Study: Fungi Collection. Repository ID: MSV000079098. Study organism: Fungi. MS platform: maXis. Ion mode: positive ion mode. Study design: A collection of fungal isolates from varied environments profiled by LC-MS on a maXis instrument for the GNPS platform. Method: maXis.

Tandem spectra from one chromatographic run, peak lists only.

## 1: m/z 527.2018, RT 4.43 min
130.066 20
196.113 15
337.153 15
375.090 14
411.113 14
429.126 13
471.117 20
475.148 15
488.198 23
488.702 26
491.194 14
497.204 100
497.705 64
498.206 31

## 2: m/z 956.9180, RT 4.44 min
491.207 100
492.209 17
493.211 2
722.314 3
722.812 3
723.313 1

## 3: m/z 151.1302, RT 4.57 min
90.005 22
110.008 11
120.077 9
121.087 9
129.010 17
131.994 11
134.096 32
135.104 100
136.104 14
151.130 20

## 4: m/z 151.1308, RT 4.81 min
119.080 8
120.085 8
121.085 8
122.088 10
133.990 11
134.098 30
134.934 7
135.104 100
136.110 21
151.127 20

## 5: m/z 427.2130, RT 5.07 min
130.066 13
156.081 7
168.076 8
169.090 6
173.071 5
183.106 14
198.128 100
199.130 18
214.099 14
229.080 8
242.092 42
359.154 6
371.149 9
427.211 65

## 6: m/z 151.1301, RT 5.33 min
106.066 8
109.012 9
120.076 12
132.004 23
134.096 53
135.104 100
136.107 20
138.018 9
151.130 50

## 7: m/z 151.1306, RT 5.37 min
106.069 6
120.082 17
132.009 6
134.098 50
135.104 100
136.107 18
151.130 30

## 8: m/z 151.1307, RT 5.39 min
120.004 6
120.079 17
121.087 6
134.097 26
135.105 100
136.107 18
137.118 5
148.114 9
151.134 25

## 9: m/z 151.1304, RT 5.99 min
106.068 4
108.014 4
110.006 4
120.079 21
122.083 4
131.063 5
134.093 26
135.105 100
136.103 17
148.105 5
151.132 22

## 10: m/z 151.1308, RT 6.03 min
106.068 7
120.081 12
134.096 47
134.947 9
135.104 100
136.109 17
148.113 8
151.130 29

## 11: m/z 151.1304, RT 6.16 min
112.005 8
118.072 4
120.068 6
120.086 14
122.099 5
123.057 4
133.081 8
134.099 37
134.983 5
135.106 100
136.106 30
148.114 5
149.028 7
151.134 37

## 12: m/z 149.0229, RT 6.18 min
94.067 5
105.953 8
106.012 7
116.009 6
117.062 4
120.081 16
123.964 8
133.961 15
134.094 47
135.105 100
136.100 15

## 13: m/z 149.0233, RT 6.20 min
98.995 4
105.060 3
106.009 4
115.996 3
119.075 4
120.083 17
121.088 4
123.962 12
133.947 6
134.095 28
135.104 100
136.106 7
146.982 7
149.024 21

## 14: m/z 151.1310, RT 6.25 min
94.064 3
107.070 4
117.061 6
120.079 12
120.121 4
132.010 3
134.095 20
135.104 100
136.104 13
137.106 4
148.096 3
149.022 3
151.131 18

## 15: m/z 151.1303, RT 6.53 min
103.054 3
106.057 4
107.066 3
119.072 3
120.077 14
121.087 4
122.092 4
132.079 4
134.097 36
135.103 100
136.104 11
148.119 4
151.132 22

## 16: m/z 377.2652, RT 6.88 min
374.759 5
375.265 9
377.267 100

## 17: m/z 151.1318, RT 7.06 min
93.063 3
107.071 5
108.082 3
109.085 3
116.053 3
118.071 3
120.080 14
121.090 3
122.093 3
132.081 3
134.098 63
135.105 100
136.105 13
149.117 5

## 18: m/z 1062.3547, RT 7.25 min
196.111 10
197.110 4
571.105 6
571.126 8
572.135 7
709.214 7
724.204 6
724.245 7
725.230 7
726.217 100
727.220 57
728.212 19
1062.363 6

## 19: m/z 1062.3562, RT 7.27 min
167.075 5
196.112 12
569.151 6
571.125 13
572.143 11
724.151 6
724.186 15
725.249 6
726.211 100
727.208 59
728.138 11
728.205 18
729.179 7

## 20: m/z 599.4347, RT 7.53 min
303.211 11
319.195 69
320.200 36
321.238 10
322.200 4
323.165 4
337.207 100
338.196 15
338.203 19
339.204 5
341.171 5
355.214 14
356.230 5
597.394 4

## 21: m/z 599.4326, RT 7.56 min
303.216 13
317.199 4
319.193 100
320.199 14
321.217 9
337.200 94
338.207 34
340.198 6
355.187 7
599.438 19

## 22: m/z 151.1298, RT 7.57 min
94.066 3
106.066 2
117.066 2
118.057 2
119.072 2
120.080 9
121.080 2
122.095 2
134.095 37
135.104 100
136.108 11
137.104 4
148.112 2
151.130 34

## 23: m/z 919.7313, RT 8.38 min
545.941 52
677.962 40
789.939 60
790.023 49
791.029 51
917.660 88
919.730 100

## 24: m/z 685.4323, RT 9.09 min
615.489 5
617.500 6
682.621 8
683.438 5
683.491 7
683.610 6
685.428 100

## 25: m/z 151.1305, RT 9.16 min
106.066 2
107.072 2
119.077 1
120.081 9
121.078 1
122.098 2
134.096 35
135.105 100
136.107 13
148.112 2
149.118 1
151.131 17

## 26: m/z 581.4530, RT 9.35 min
130.140 2
134.997 2
301.209 2
578.189 3
579.325 4
581.454 100

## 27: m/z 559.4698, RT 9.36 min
95.084 12
109.097 10
123.120 10
169.131 8
181.126 17
183.143 12
191.134 16
243.209 15
261.218 17
263.226 10
279.234 100
280.215 9
280.240 21
557.442 9

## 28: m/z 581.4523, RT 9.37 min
123.120 1
237.222 1
301.196 2
302.210 2
303.232 2
579.341 2
579.408 2
581.454 100

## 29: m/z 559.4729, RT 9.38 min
109.101 24
123.120 11
137.130 14
147.122 11
160.120 12
165.161 11
179.148 12
191.148 12
195.137 13
261.215 20
263.247 12
279.229 100
280.237 30
559.466 11

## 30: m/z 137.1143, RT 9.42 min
91.050 7
106.065 32
107.072 6
115.943 10
120.078 41
121.089 100
122.087 23
134.097 23
135.108 32
137.113 12

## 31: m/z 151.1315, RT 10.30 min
93.066 11
110.011 18
131.999 27
132.085 12
133.080 13
134.095 36
135.104 100
136.109 44
151.130 29

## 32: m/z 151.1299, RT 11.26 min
72.881 9
91.058 6
120.083 15
132.007 7
134.095 25
134.982 6
135.104 100
136.108 20
151.134 38

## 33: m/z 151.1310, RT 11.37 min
94.063 5
106.058 8
108.075 4
119.068 9
120.079 13
134.097 37
134.932 4
135.102 100
136.106 21
148.111 9
151.135 24

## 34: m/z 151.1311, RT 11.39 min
94.067 6
104.046 3
106.063 3
107.073 6
118.059 3
120.082 8
122.100 3
132.083 3
134.100 30
134.942 5
135.104 100
136.110 14
137.123 3
151.131 20

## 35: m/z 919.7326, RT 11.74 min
566.878 55
638.441 52
639.500 81
677.977 55
790.005 72
915.688 51
917.735 74
919.721 100
